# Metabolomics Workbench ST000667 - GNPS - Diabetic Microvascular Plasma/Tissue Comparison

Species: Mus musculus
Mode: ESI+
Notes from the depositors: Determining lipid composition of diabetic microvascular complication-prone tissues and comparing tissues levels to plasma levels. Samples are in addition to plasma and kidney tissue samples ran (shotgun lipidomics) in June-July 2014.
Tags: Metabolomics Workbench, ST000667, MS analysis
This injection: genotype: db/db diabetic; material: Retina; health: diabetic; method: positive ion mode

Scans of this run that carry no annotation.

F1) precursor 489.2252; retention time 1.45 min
tall [30-100%]: 489.230	105.069
medium [5-30%]: 369.042	295.140	249.105	237.078	195.036	119.048
short [0-5%]: 369.165	369.146	366.928	293.103

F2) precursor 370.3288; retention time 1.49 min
tall [30-100%]: 352.318	335.287	317.272
medium [5-30%]: 352.343	352.274	334.334	334.301	307.301	299.270	227.125	208.173	177.166	151.146	142.079	123.118	123.043	121.068	119.084	95.084	81.071
short [0-5%]: 125.125	83.087

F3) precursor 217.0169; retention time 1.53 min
tall [30-100%]: 217.020
medium [5-30%]: 175.030	98.975
short [0-5%]: 173.080	158.970	157.026	157.017	155.073	133.978	114.918	74.933	69.971

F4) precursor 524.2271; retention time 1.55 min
tall [30-100%]: 524.232
medium [5-30%]: 195.034	184.073

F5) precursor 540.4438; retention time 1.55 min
tall [30-100%]: 540.445
medium [5-30%]: 523.434	523.414	523.219	437.200	405.129	327.220	327.202	89.062
short [0-5%]: 480.188	445.178	437.177	283.180	177.107	133.082	119.084	100.111	83.051	71.086	59.065

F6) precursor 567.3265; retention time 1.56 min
tall [30-100%]: 567.330
medium [5-30%]: 550.289	507.158	429.298	402.925
short [0-5%]: 526.228	525.167	525.123	509.263	507.177	507.036	506.952	462.912	446.938	418.946	405.356	402.986	373.050	372.058	331.206	195.035	133.084

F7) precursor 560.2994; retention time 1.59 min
tall [30-100%]: 560.299	59.064
medium [5-30%]: 439.938
short [0-5%]: 440.024

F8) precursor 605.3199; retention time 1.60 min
tall [30-100%]: 605.318
medium [5-30%]: 483.013	411.046	411.024	217.019	59.062
short [0-5%]: 545.187	484.952	413.159	394.860	207.105	195.040	177.127	59.070

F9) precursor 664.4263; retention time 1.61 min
tall [30-100%]: 584.464	567.442
medium [5-30%]: 558.312
short [0-5%]: 584.432	504.290	496.346

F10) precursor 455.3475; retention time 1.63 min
tall [30-100%]: 455.352	437.281	373.215	314.282	195.035
medium [5-30%]: 411.167	395.065	394.986	335.050	313.263	282.992	261.110	256.971	149.023	116.968	59.061
short [0-5%]: 394.233	367.226	217.017

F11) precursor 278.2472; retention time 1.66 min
tall [30-100%]: 278.249	261.242	218.071	158.013	98.975
medium [5-30%]: 261.265	261.217	261.191	218.032	176.028	157.976	157.022	149.101	147.120	131.083	123.116	107.072	91.054	89.064	67.056	57.076
short [0-5%]: 107.082

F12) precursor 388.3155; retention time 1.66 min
tall [30-100%]: 388.313	371.227	129.054	59.062
medium [5-30%]: 371.318	371.292	335.253	177.108
short [0-5%]: 60.064

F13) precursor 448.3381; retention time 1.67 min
tall [30-100%]: 448.340	389.270
medium [5-30%]: 413.293	389.071	372.060	254.093	253.088	196.039	195.038	116.969	59.067
short [0-5%]: 254.077	199.143	117.978	98.990

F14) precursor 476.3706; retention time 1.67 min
tall [30-100%]: 476.372
medium [5-30%]: 433.233	364.178	195.038
short [0-5%]: 459.276	441.296	417.303	313.272	257.960	189.143	177.122	155.132	116.965	85.032	69.069	67.057	60.082

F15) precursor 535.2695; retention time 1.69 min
tall [30-100%]: 535.269
medium [5-30%]: 473.155	414.959	206.972	195.035	59.064
short [0-5%]: 509.167	474.999	473.195	450.191	432.974	431.143	414.913	410.946	367.193	274.975	259.101	256.967	215.050	104.107

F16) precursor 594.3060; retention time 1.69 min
tall [30-100%]: 594.305
medium [5-30%]: 550.198	550.120	535.279	534.272	532.114	490.201	478.263	475.224	325.871	195.032	104.107
short [0-5%]: 534.295	474.161	313.272	222.016	180.973

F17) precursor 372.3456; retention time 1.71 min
tall [30-100%]: 372.349	355.111	283.261
medium [5-30%]: 355.325	355.277	355.222	353.986	312.009	295.226	277.209	123.122	116.969	59.062
short [0-5%]: 327.214	295.216	195.034	139.111	107.084	81.070	57.072

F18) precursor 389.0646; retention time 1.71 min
tall [30-100%]: 195.036	116.968
medium [5-30%]: 389.065	371.053
short [0-5%]: 329.007	152.992	134.977

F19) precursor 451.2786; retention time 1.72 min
tall [30-100%]: 451.274	407.188	390.972
medium [5-30%]: 407.216	393.164	328.971	59.070	59.062
short [0-5%]: 195.030

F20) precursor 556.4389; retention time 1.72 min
tall [30-100%]: 556.439
medium [5-30%]: 539.434	539.410	371.235	221.136	177.111	133.086
short [0-5%]: 521.132	415.286	407.191	373.100	353.215	283.170	257.248	229.140	89.062	71.085

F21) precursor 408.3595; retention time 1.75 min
tall [30-100%]: 391.325	391.278	346.981	214.249	195.125	149.023	133.097	59.062
medium [5-30%]: 391.298	373.314	372.284	367.204	367.188	303.998	283.045	250.988	241.219	225.048	219.070	209.031	195.039	89.058

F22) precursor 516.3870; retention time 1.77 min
tall [30-100%]: 516.383	499.359
medium [5-30%]: 457.296	359.210	133.086
short [0-5%]: 456.188	456.024	377.313	327.300	305.245	261.215	253.142	177.113	165.094	131.011	121.063	89.059	85.101	59.065

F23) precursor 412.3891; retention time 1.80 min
tall [30-100%]: 412.389	59.063
medium [5-30%]: 395.230	352.219	352.193	352.051	311.187	311.015	293.168	293.006	250.990	232.985	218.021	217.017	149.023	100.112
short [0-5%]: 395.276	374.304	353.922	352.034	292.954	167.039

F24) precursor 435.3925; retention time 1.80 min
tall [30-100%]: 435.391
medium [5-30%]: 393.188	375.176	362.308	314.986	256.962	195.036	123.117
short [0-5%]: 418.270	400.136	393.004	375.254	375.008	333.011	332.999	296.255	241.171	196.138	196.055	116.972	83.087	59.065

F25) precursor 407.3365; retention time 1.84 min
tall [30-100%]: 407.341	347.187
medium [5-30%]: 349.209	334.328	282.057	282.050	281.047	224.060	195.036	149.024	59.065	59.060
short [0-5%]: 327.217	155.022	83.089

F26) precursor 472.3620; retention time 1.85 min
tall [30-100%]: 472.362	455.341	315.179	195.037
medium [5-30%]: 455.359	455.316	423.778	414.353	309.924	199.163	121.068	116.968
short [0-5%]: 57.071

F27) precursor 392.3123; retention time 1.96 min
tall [30-100%]: 392.309	271.939
medium [5-30%]: 374.312	289.949	276.197	262.177	197.036	150.022	149.023	98.973
short [0-5%]: 290.210	198.051	192.140	167.034	150.090	81.015	71.089	67.057

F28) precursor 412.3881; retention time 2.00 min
tall [30-100%]: 412.392	59.063
medium [5-30%]: 354.337	218.022	217.015
short [0-5%]: 395.268	352.329	336.334	270.236	228.197	69.073

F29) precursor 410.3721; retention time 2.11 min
tall [30-100%]: 410.373	59.063
medium [5-30%]: 149.023
short [0-5%]: 393.227	352.319	279.159	167.036

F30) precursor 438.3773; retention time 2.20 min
tall [30-100%]: 438.375	421.354	239.147
medium [5-30%]: 378.210	177.117	149.025	133.086	89.062
short [0-5%]: 421.381	378.228	318.211	195.031	125.103

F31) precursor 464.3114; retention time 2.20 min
tall [30-100%]: 464.310	292.298
medium [5-30%]: 447.112	446.299	310.308
short [0-5%]: 446.327	390.275	372.102	343.026	282.043	195.040	173.021	116.968	83.084

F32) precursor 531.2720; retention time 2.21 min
tall [30-100%]: 531.270	119.086
medium [5-30%]: 411.184	397.199	263.128	235.146	217.017	133.067
short [0-5%]: 237.087	59.062

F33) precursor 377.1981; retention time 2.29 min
tall [30-100%]: 377.196	317.182	295.198
medium [5-30%]: 304.897	274.970	256.965	195.037
short [0-5%]: 322.909	313.225	313.196	214.951	149.019	123.118	98.974

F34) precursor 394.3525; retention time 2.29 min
tall [30-100%]: 377.324	195.122
medium [5-30%]: 394.352	377.262	353.155	293.003	232.983	150.031	133.086	89.061
short [0-5%]: 295.191	200.046	200.036	149.030	146.875	107.072	59.070

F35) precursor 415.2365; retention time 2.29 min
tall [30-100%]: 313.204	295.195
medium [5-30%]: 373.229	355.213	331.214
short [0-5%]: 303.081

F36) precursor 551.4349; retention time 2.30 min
tall [30-100%]: 551.434	313.205	295.194
medium [5-30%]: 331.221
short [0-5%]: 491.216	487.172	433.119	408.142	331.208

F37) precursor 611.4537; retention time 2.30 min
tall [30-100%]: 551.431	313.204	295.193
medium [5-30%]: 611.456	569.442	373.220
short [0-5%]: 551.175	491.233	449.138	417.163	355.244	355.215	331.213	294.253	293.008

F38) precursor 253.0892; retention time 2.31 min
tall [30-100%]: 195.036	116.969	59.063
medium [5-30%]: 253.089	134.979
short [0-5%]: 152.988	88.938

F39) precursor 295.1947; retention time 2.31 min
tall [30-100%]: 295.194
medium [5-30%]: 237.081	195.035	116.969
short [0-5%]: 225.116	221.112	197.103	196.038	179.108	169.917	161.098	157.048	134.978	115.034	71.953	56.968

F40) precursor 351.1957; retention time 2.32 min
tall [30-100%]: 328.179	310.172
medium [5-30%]: 310.156	206.972
short [0-5%]: 89.059

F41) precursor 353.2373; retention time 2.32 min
tall [30-100%]: 336.306	295.194	293.008	250.994	232.982
medium [5-30%]: 335.309	313.207	311.019	148.889	146.872	59.061
short [0-5%]: 268.999	81.075

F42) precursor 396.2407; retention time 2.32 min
tall [30-100%]: 313.205	295.194
medium [5-30%]: 379.207	373.218	355.217	331.216	149.023
short [0-5%]: 379.227	355.202	332.187	314.175	287.248	202.050	71.087

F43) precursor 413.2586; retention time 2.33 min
tall [30-100%]: 413.254	313.205	311.013	295.194	293.001	250.994	232.983
medium [5-30%]: 371.241	371.152	355.209	353.233	353.163	353.027	331.214	330.186	293.043	269.002	219.031	218.018	217.021	148.889
short [0-5%]: 310.179

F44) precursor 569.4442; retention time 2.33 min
tall [30-100%]: 569.438	552.149
medium [5-30%]: 509.181	468.153	375.319	375.283	195.037
short [0-5%]: 313.178

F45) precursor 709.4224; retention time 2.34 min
tall [30-100%]: 649.404
medium [5-30%]: 471.201	453.192	453.168
short [0-5%]: 607.415

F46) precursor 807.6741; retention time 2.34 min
tall [30-100%]: 807.669	747.388	649.400	551.436	295.197
medium [5-30%]: 747.378	747.329	569.449	491.128	490.226	313.207

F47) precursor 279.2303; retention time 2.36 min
tall [30-100%]: 201.046	158.997	149.024	98.976
medium [5-30%]: 219.054	219.018	177.044	177.007	173.050	159.033	116.986
short [0-5%]: 237.027	219.085	205.086	129.069	121.026	56.966

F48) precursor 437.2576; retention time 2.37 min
tall [30-100%]: 437.263	395.207	377.196
medium [5-30%]: 316.989	274.978	256.964	59.063
short [0-5%]: 377.063	313.209	313.200	195.037

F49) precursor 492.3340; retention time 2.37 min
tall [30-100%]: 475.295	419.232	363.174
medium [5-30%]: 433.273	307.108	251.045
short [0-5%]: 166.063	163.015	125.003

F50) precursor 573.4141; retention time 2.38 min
tall [30-100%]: 471.195	453.184
medium [5-30%]: 513.217	513.180	513.133	469.122	411.173	411.045	256.966	217.018	195.036
short [0-5%]: 511.134	453.218	411.066	379.346	317.018	274.966	217.040	116.962

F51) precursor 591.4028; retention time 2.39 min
tall [30-100%]: 591.407	533.355
medium [5-30%]: 556.324	445.013	59.062
short [0-5%]: 531.154	531.009	470.971	448.995	427.035	201.053	195.038

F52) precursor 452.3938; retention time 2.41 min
tall [30-100%]: 452.388	435.367	239.148
medium [5-30%]: 392.166	310.177	258.156
short [0-5%]: 280.293	89.058

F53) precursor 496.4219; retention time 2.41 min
tall [30-100%]: 496.417	283.174
medium [5-30%]: 479.401	133.083	89.062
short [0-5%]: 177.109	89.072	59.064

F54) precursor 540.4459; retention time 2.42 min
tall [30-100%]: 540.442	327.200
medium [5-30%]: 523.410	177.113	133.087	89.062
short [0-5%]: 480.299	480.208	480.192	283.186	239.144	195.033	131.071

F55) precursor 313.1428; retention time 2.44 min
tall [30-100%]: 313.140	149.022	91.055
medium [5-30%]: 205.085	119.090	91.066	59.063
short [0-5%]: 295.192

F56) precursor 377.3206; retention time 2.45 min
tall [30-100%]: 377.317	274.976	256.965
medium [5-30%]: 214.951	98.976
short [0-5%]: 340.777	336.191	335.034	334.985	317.024	316.984	292.985	232.968	196.928	195.033	123.119	116.972

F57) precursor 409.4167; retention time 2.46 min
tall [30-100%]: 409.414
medium [5-30%]: 392.308	354.342	336.335	336.320	327.229	319.301	301.288	288.985	196.133	149.023
short [0-5%]: 392.359	374.292	338.305	308.194	305.241	270.284	215.045	195.125	195.035	95.088	58.069

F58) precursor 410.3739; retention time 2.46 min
tall [30-100%]: 410.373	393.224	149.022
medium [5-30%]: 393.340	393.306	375.315	279.163	261.146	167.033	113.133	59.063	58.068
short [0-5%]: 393.270	375.273	375.213	355.342	338.312	333.279	320.305	304.061	195.142	71.088

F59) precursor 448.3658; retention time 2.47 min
tall [30-100%]: 448.365	59.063
medium [5-30%]: 430.892	254.092	195.035
short [0-5%]: 390.071	388.231	367.342	253.087	196.034	116.967

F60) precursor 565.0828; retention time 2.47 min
tall [30-100%]: 371.054
medium [5-30%]: 565.079	353.039	329.007	311.003	195.035
short [0-5%]: 548.168	470.119	294.993	268.944
